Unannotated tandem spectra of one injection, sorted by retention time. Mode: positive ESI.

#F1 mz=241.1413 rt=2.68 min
mz,intensity
83.038,38
93.072,36
95.052,29
105.033,72
107.087,30
111.032,79
126.056,999
127.059,116
163.078,31
181.053,37
199.065,36
217.080,58
225.045,27
241.141,150

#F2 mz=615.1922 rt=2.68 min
mz,intensity
301.074,118
337.105,999
338.109,191
339.113,23

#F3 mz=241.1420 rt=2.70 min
mz,intensity
79.058,48
95.051,74
105.033,194
111.030,62
119.083,48
126.056,999
127.059,98
149.095,70
241.141,165

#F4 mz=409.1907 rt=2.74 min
mz,intensity
106.029,61
109.028,133
124.040,252
141.054,64
149.060,44
203.053,106
229.118,160
233.080,46
268.080,166
391.194,362
407.193,140
409.187,999

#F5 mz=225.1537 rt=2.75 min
mz,intensity
81.070,47
91.056,73
95.060,134
96.068,274
105.035,98
109.076,114
111.093,147
119.086,44
123.117,58
147.117,32
149.094,38
150.087,34
179.117,42
179.155,301
180.154,32
207.101,32
207.149,999
208.152,85

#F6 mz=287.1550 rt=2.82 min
mz,intensity
70.067,64
95.049,49
103.053,58
107.050,164
112.088,52
119.052,45
131.052,47
135.081,164
154.061,49
163.077,218
167.071,999
168.074,116
169.108,70
180.075,52
186.134,62
195.102,130
214.131,73
230.118,50

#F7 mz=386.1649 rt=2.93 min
mz,intensity
105.035,42
125.060,40
157.078,52
163.077,50
200.131,683
201.136,116
215.062,39
232.122,125
247.083,39
322.202,163
323.211,43
343.116,60
383.210,40
386.167,999

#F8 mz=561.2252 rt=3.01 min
mz,intensity
213.045,122
231.055,421
232.057,40
249.066,855
250.069,80
337.107,193
338.111,25
387.135,999
388.137,151
389.144,40
405.144,68

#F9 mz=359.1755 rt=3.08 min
mz,intensity
105.034,287
120.080,20
163.076,288
164.079,30
181.055,53
199.065,345
200.069,24
213.125,22
215.060,73
217.075,747
218.078,69
233.069,106
235.086,999
236.089,68
237.088,24
253.096,33
359.173,26

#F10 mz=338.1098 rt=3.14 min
mz,intensity
84.045,145
86.099,166
151.039,143
167.073,147
167.106,136
191.081,149
215.023,209
323.198,505
338.107,999

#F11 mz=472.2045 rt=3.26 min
mz,intensity
149.059,53
151.040,54
158.086,116
181.053,70
191.080,96
229.074,64
233.084,89
247.089,108
249.115,85
251.126,61
265.142,90
275.079,89
299.128,51
390.235,70
454.190,389
455.197,128
469.234,70
472.206,999

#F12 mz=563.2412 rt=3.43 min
mz,intensity
227.060,48
245.070,162
247.095,38
261.045,20
263.081,269
264.084,30
267.159,50
301.097,382
302.100,59
317.071,24
319.108,999
320.112,141
321.121,22
337.108,40
563.243,70

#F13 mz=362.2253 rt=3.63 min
mz,intensity
77.040,54
89.059,62
105.035,865
106.038,47
107.050,53
133.086,56
137.060,53
153.054,41
163.076,999
164.081,78
167.107,47
175.114,39
181.047,39
197.014,64
245.073,72
319.114,43
345.183,276
346.190,43

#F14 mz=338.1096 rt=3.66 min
mz,intensity
105.035,458
111.046,344
135.082,212
149.061,277
163.112,286
179.115,206
181.123,244
215.027,333
225.125,496
247.090,378
267.158,291
318.209,297
321.221,199
323.189,208
335.185,241
336.151,291
336.191,999
338.110,655

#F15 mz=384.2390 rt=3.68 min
mz,intensity
89.061,184
105.035,969
106.035,128
133.087,234
137.058,107
149.060,702
160.993,147
163.030,147
179.003,153
181.039,173
185.083,115
197.014,393
215.024,520
267.056,377
281.122,89
282.083,999
285.067,783
371.083,215

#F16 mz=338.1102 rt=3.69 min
mz,intensity
105.035,999
106.038,204
149.061,213
160.992,126
163.029,228
179.003,248
181.039,155
197.013,490
207.055,155
215.024,704
216.027,157
225.066,111
230.071,608
231.074,196
267.055,358
268.059,141
285.066,473
286.069,204

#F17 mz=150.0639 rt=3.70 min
mz,intensity
77.041,229
95.051,259
105.036,999
106.039,80

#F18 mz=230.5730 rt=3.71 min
mz,intensity
77.041,76
95.050,94
105.035,999
106.038,107
119.002,25
145.018,24
149.061,519
150.064,73
160.992,128
163.028,68
179.003,299
180.006,21
181.039,35
197.013,522
198.017,42
215.024,671
216.027,61

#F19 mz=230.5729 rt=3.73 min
mz,intensity
77.041,79
95.051,116
105.035,999
106.038,114
117.002,23
119.003,34
137.013,23
149.061,490
150.064,63
160.992,164
163.029,60
179.002,313
180.005,29
181.040,37
197.013,565
198.017,49
215.024,768
216.027,73

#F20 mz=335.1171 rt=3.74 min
mz,intensity
105.035,888
106.038,71
145.018,86
149.061,197
160.992,99
163.029,208
179.002,219
181.039,143
197.013,405
207.055,148
215.024,567
216.028,46
225.066,101
230.072,999
249.045,72
267.056,352
285.066,485
286.070,57

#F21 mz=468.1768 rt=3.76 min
mz,intensity
105.035,557
149.060,139
186.064,169
195.069,194
215.058,145
228.074,176
229.045,152
258.083,248
267.055,158
267.091,361
273.094,206
279.140,131
282.103,284
285.066,216
353.108,161
363.131,999
364.130,118
371.120,244

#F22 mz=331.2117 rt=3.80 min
mz,intensity
105.034,366
106.038,28
149.061,999
150.064,104
163.029,22
179.002,24
181.041,23
197.014,46
207.056,23
215.022,63
230.072,87
267.056,35
285.066,48
329.194,42
331.210,753

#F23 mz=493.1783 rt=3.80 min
mz,intensity
151.040,51
197.013,44
215.022,67
233.078,33
257.106,44
267.055,91
267.120,33
275.118,37
279.140,45
281.138,40
283.087,220
285.066,150
297.153,42
301.098,999
302.101,147
303.032,61
319.110,236
320.112,48

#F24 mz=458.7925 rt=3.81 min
mz,intensity
80.058,94
89.061,793
102.069,214
105.034,105
124.082,154
133.087,999
149.060,232
177.113,300
215.024,90
233.080,794
247.058,185
247.091,79
249.148,113
251.129,111
251.162,696
285.067,93
301.097,165
457.249,124

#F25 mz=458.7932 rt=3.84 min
mz,intensity
89.061,423
105.037,138
124.082,99
133.087,272
149.059,176
155.102,85
177.113,75
179.002,84
215.025,133
233.080,999
245.075,82
247.096,122
249.147,356
251.127,115
251.162,378
263.079,77
267.054,135
285.070,109

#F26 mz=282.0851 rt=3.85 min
mz,intensity
91.056,77
105.034,687
107.087,76
133.101,75
145.100,82
149.061,241
155.038,109
160.990,100
163.029,88
173.047,251
179.002,296
191.060,545
197.014,573
209.071,704
215.023,999
216.032,84
265.145,85
267.055,97

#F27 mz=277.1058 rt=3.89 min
mz,intensity
97.065,25
105.036,54
119.075,59
120.079,57
133.100,26
148.117,26
149.098,33
160.114,35
162.091,36
177.118,35
179.001,41
197.012,43
211.072,33
214.156,36
215.021,63
229.993,25
232.171,165
277.106,999

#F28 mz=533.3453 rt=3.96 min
mz,intensity
87.047,77
89.062,677
90.065,83
102.069,109
105.035,115
123.043,76
124.082,105
133.087,999
134.091,89
144.077,223
155.100,125
166.093,118
177.113,485
221.138,157
233.077,138
277.101,136
321.171,94
513.275,84

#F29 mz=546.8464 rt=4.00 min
mz,intensity
89.062,92
124.082,20
133.087,113
155.101,23
177.113,61
233.078,145
335.185,36
337.106,999
338.110,199
339.112,28
545.291,27

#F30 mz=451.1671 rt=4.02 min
mz,intensity
105.036,158
215.023,99
233.076,80
237.111,69
241.075,246
243.091,165
247.087,187
259.059,159
259.087,760
261.104,215
267.162,135
277.098,999
278.104,89
283.024,133
448.242,72
449.222,252
449.251,310
451.169,250

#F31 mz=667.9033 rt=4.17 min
mz,intensity
89.061,625
133.087,999
134.090,108
144.078,351
146.094,70
155.099,111
166.090,124
177.111,380
188.102,130
210.120,92
221.137,181
265.168,97
337.104,130
351.181,128
351.212,82
353.166,106
353.192,108
622.040,150

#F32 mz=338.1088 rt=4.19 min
mz,intensity
105.035,466
107.051,209
125.062,142
125.095,144
137.061,158
137.097,196
149.059,180
149.095,167
179.004,166
197.013,468
215.023,499
231.074,158
233.031,173
267.056,214
285.067,261
295.047,142
336.184,286
338.110,999

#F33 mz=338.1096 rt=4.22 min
mz,intensity
95.087,219
105.035,332
107.050,290
123.045,242
130.067,235
149.061,432
167.070,240
195.099,240
197.012,440
203.097,266
215.021,421
221.113,342
229.077,348
247.089,369
265.094,213
285.065,216
336.186,437
338.111,999

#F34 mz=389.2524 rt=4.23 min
mz,intensity
105.034,20
135.081,17
137.098,22
155.107,46
181.050,21
189.108,15
191.104,17
215.025,24
217.082,151
235.093,45
239.140,15
247.085,17
267.053,16
277.097,16
282.090,17
387.190,44
387.237,45
389.253,999

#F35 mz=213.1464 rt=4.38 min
mz,intensity
77.039,61
95.050,142
105.034,999
106.037,95
133.100,29
149.060,504
150.062,52

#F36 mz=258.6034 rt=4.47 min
mz,intensity
77.040,21
91.054,25
95.050,40
105.034,999
106.038,77
130.071,22
133.017,35
160.991,79
163.076,373
164.079,65
179.001,120
191.061,29
197.013,212
198.015,47
215.023,349
216.031,33

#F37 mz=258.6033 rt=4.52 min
mz,intensity
95.050,60
105.034,999
106.038,94
112.992,41
133.018,39
151.028,32
160.992,132
163.076,396
164.079,53
179.002,316
193.017,43
197.012,575
198.014,52
211.028,53
215.023,800
216.026,78
229.037,48
233.033,53

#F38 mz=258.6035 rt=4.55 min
mz,intensity
77.041,42
95.050,62
105.035,999
106.038,108
151.028,26
160.991,159
163.075,349
164.079,43
179.002,334
180.006,30
191.059,30
197.012,584
198.016,35
211.028,58
215.023,786
216.026,83
229.037,36
233.034,42

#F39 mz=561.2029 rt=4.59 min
mz,intensity
160.991,41
179.002,95
197.012,213
215.023,337
216.027,35
237.043,42
255.054,52
261.109,49
277.074,35
295.085,314
296.089,66
313.097,425
314.100,79
323.081,999
324.085,181
341.091,677
342.095,107
343.095,30

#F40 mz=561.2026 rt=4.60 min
mz,intensity
160.991,44
179.002,112
197.012,217
215.022,320
237.043,55
255.054,58
261.109,40
277.073,55
295.086,391
296.089,50
313.096,455
314.100,64
323.081,999
324.084,156
325.085,31
341.091,723
342.095,134
515.194,32

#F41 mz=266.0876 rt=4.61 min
mz,intensity
95.048,78
105.034,653
106.038,72
134.988,80
136.999,91
146.978,77
148.991,108
150.984,999
168.994,508
182.974,97
187.006,106
191.016,112
194.025,80
209.027,343
212.985,385
230.995,151
235.005,116
253.017,407

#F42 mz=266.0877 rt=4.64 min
mz,intensity
105.034,423
134.993,61
148.990,100
150.984,999
151.986,61
160.982,56
163.074,55
168.995,460
182.974,70
187.005,90
191.015,109
194.973,165
197.010,70
207.030,94
209.025,325
212.984,337
230.993,70
253.016,322

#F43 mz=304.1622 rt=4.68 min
mz,intensity
105.034,407
160.991,179
179.002,388
191.059,184
197.012,801
209.069,115
213.079,114
215.023,999
229.075,128
231.091,250
243.093,109
247.085,267
251.094,152
269.106,640
271.121,121
287.117,956
288.120,117
295.085,96

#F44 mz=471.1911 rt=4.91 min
mz,intensity
105.034,32
149.061,32
175.111,30
227.059,51
233.079,317
234.082,42
235.131,38
245.069,196
259.090,96
261.109,999
262.114,162
263.081,229
264.084,42
283.083,37
301.095,154
319.106,93
468.274,31
471.190,257

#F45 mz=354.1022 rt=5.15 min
mz,intensity
95.085,131
105.035,400
107.093,134
121.029,224
129.069,168
135.043,159
149.059,177
165.059,158
179.002,303
197.013,369
215.021,999
247.135,175
265.142,235
285.067,145
335.183,151
351.211,249
352.218,279
354.103,950

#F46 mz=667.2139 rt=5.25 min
mz,intensity
169.101,52
227.142,137
287.163,70
335.181,82
335.217,99
337.103,999
338.106,210
347.180,36
351.179,43
353.098,929
354.102,178
429.187,56
489.208,92
549.229,158
550.235,46
609.249,364
610.256,100
622.024,40

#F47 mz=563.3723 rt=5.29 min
mz,intensity
105.034,8
143.085,8
149.060,7
159.117,7
163.074,7
201.127,13
227.129,16
249.150,6
261.102,14
323.077,9
323.180,15
337.100,8
353.097,21
353.188,7
371.173,7
447.271,8
561.338,55
563.375,999

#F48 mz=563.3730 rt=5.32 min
mz,intensity
105.069,14
125.096,17
171.101,13
189.112,15
201.128,14
227.126,27
261.108,27
262.108,9
286.095,11
323.182,24
337.103,12
353.101,9
353.196,8
415.235,11
447.270,13
505.307,9
561.340,68
563.374,999

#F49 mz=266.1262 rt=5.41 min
mz,intensity
114.008,374
126.970,206
128.985,193
131.037,177
140.005,190
144.980,247
149.047,174
162.990,181
167.059,210
172.978,159
183.031,215
190.984,331
201.043,434
207.051,196
208.995,353
219.052,999
220.054,140
237.063,922

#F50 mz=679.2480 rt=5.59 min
mz,intensity
307.095,21
335.211,26
337.050,21
337.102,677
338.106,111
365.134,999
365.194,34
366.136,199
367.139,38
369.191,24
379.115,21
383.172,34
385.185,64
391.088,51
677.377,36

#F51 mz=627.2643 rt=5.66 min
mz,intensity
213.111,56
227.127,123
263.079,51
285.063,46
337.111,48
407.057,76
439.160,92
453.177,48
457.170,103
458.172,52
471.184,47
542.010,119
560.018,46
623.027,67
624.029,999
624.418,54
625.033,160
627.265,271

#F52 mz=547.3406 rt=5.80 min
mz,intensity
149.093,37
159.115,26
195.105,26
227.120,32
233.077,215
261.106,59
307.147,30
311.139,26
313.099,24
319.138,25
333.167,32
335.212,66
337.102,995
338.106,256
339.110,57
544.323,38
545.350,255
547.345,999

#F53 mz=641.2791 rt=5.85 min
mz,intensity
125.097,65
149.058,69
213.105,68
227.124,579
228.129,84
245.068,70
263.077,262
301.093,96
335.214,129
337.098,108
337.231,62
415.163,145
453.177,843
454.179,290
471.185,414
472.190,59
639.324,91
641.279,999

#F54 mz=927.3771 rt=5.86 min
mz,intensity
247.147,11
305.186,19
365.207,26
366.212,16
425.226,19
426.234,19
485.247,11
627.266,16
687.290,24
747.311,25
748.315,11
807.336,79
808.341,34
867.358,260
868.360,133
869.357,35
870.362,11
927.376,999

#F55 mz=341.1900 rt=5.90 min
mz,intensity
79.055,24
91.054,26
93.070,27
95.048,34
105.033,999
125.053,24
141.090,24
147.114,24
149.057,45
150.982,37
163.073,771
164.076,53
179.002,31
197.011,43
259.169,61
269.132,41
285.129,45
341.190,339

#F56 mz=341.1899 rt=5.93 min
mz,intensity
93.071,34
95.048,27
95.084,32
105.033,940
106.037,53
123.038,36
161.059,36
163.074,999
164.083,27
215.018,40
285.129,92
341.188,354

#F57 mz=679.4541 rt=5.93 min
mz,intensity
163.071,11
321.200,11
335.215,28
337.101,258
338.105,50
341.186,14
363.119,54
364.116,12
365.132,510
366.135,120
367.149,17
367.204,26
369.164,11
381.128,15
677.362,15
677.437,25
679.454,999

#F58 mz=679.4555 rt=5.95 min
mz,intensity
227.125,14
335.217,18
337.102,196
338.103,35
363.116,37
363.209,8
364.123,9
365.133,379
365.226,15
366.137,69
367.135,20
367.203,30
368.213,11
677.378,12
677.433,15
679.455,999

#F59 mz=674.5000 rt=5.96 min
mz,intensity
117.089,320
133.082,71
149.059,76
163.072,166
175.131,190
189.110,82
227.122,78
233.171,79
292.887,78
335.214,130
337.100,410
363.115,189
365.135,999
365.225,92
366.137,116
381.129,75
443.064,97
674.505,72

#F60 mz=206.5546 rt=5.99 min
mz,intensity
56.970,54
77.041,141
95.048,223
105.034,999
106.036,135
117.000,107
150.981,147
160.989,167
178.999,605
197.010,907

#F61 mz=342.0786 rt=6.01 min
mz,intensity
95.049,65
105.033,999
106.036,92
149.058,659
150.061,65
150.982,171
163.074,136
168.992,101
176.998,53
194.971,43
195.008,114
212.982,188
220.987,41
230.991,72
238.997,228
257.007,41
265.010,65
283.023,226

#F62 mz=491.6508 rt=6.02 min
mz,intensity
105.033,398
106.036,31
149.058,614
150.061,66
178.999,35
184.071,35
197.010,71
215.020,100
267.051,66
273.075,30
285.061,84
334.093,999
335.095,121
345.060,28
371.076,125
389.086,92
475.102,296
476.105,84

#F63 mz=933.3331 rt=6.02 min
mz,intensity
469.042,80
619.219,999
620.222,349
621.220,109
622.221,22
637.229,101
638.231,37

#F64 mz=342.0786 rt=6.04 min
mz,intensity
95.049,60
105.033,999
106.036,93
149.058,638
150.061,68
150.982,200
163.073,142
168.992,88
176.998,53
194.972,49
195.008,101
212.982,173
220.987,53
230.992,63
238.997,182
257.007,35
265.012,51
283.023,229

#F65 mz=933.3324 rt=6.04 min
mz,intensity
469.043,82
619.219,999
620.222,347
621.221,107
622.222,23
637.229,108
638.233,37

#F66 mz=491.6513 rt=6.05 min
mz,intensity
105.033,401
106.036,32
149.058,599
150.061,63
178.999,42
197.009,70
215.020,104
267.051,61
273.074,28
285.061,84
334.093,999
335.096,117
345.060,36
371.076,128
372.080,25
389.086,93
475.102,286
476.105,83

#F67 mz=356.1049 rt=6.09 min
mz,intensity
105.032,401
119.047,36
149.057,999
150.060,41
160.988,21
178.998,43
197.009,77
215.019,114
285.060,42
311.075,58

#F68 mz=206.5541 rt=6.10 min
mz,intensity
77.039,179
95.048,241
105.033,999
106.035,77
116.998,89
150.982,79
160.988,269
168.988,51
179.000,435
197.009,778

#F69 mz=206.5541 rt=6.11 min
mz,intensity
56.967,52
77.039,168
95.048,201
105.033,999
106.033,62
116.999,73
150.982,126
160.988,118
165.990,36
168.992,56
178.998,281
180.006,49
197.009,663
198.013,46

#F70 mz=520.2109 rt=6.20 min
mz,intensity
86.096,25
99.044,21
105.032,88
124.997,37
149.057,671
150.061,78
184.070,999
185.073,57
193.083,50
337.123,29

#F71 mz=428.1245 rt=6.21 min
mz,intensity
105.032,904
145.017,103
149.057,394
163.024,210
178.995,80
181.035,131
197.009,137
215.019,213
245.031,193
263.040,587
264.046,95
267.048,218
271.069,999
272.072,94
273.066,73
285.059,313
289.054,166
371.074,71

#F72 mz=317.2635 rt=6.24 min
mz,intensity
105.032,363
106.036,30
149.057,999
150.061,104

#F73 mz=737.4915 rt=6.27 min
mz,intensity
149.058,7
163.072,6
184.070,7
239.082,7
337.101,19
365.134,7
421.220,7
423.198,7
423.235,6
554.245,6
614.270,8
674.288,18
675.302,8
734.307,46
734.406,6
735.315,30
735.475,17
737.492,999

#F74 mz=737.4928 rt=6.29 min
mz,intensity
149.057,13
184.067,9
227.126,8
337.098,16
393.217,10
421.178,8
421.214,7
421.243,8
614.271,11
674.283,14
734.314,40
734.403,9
735.308,22
735.437,15
737.491,999

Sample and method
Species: Homo sapiens
Mass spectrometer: maXis
Preparation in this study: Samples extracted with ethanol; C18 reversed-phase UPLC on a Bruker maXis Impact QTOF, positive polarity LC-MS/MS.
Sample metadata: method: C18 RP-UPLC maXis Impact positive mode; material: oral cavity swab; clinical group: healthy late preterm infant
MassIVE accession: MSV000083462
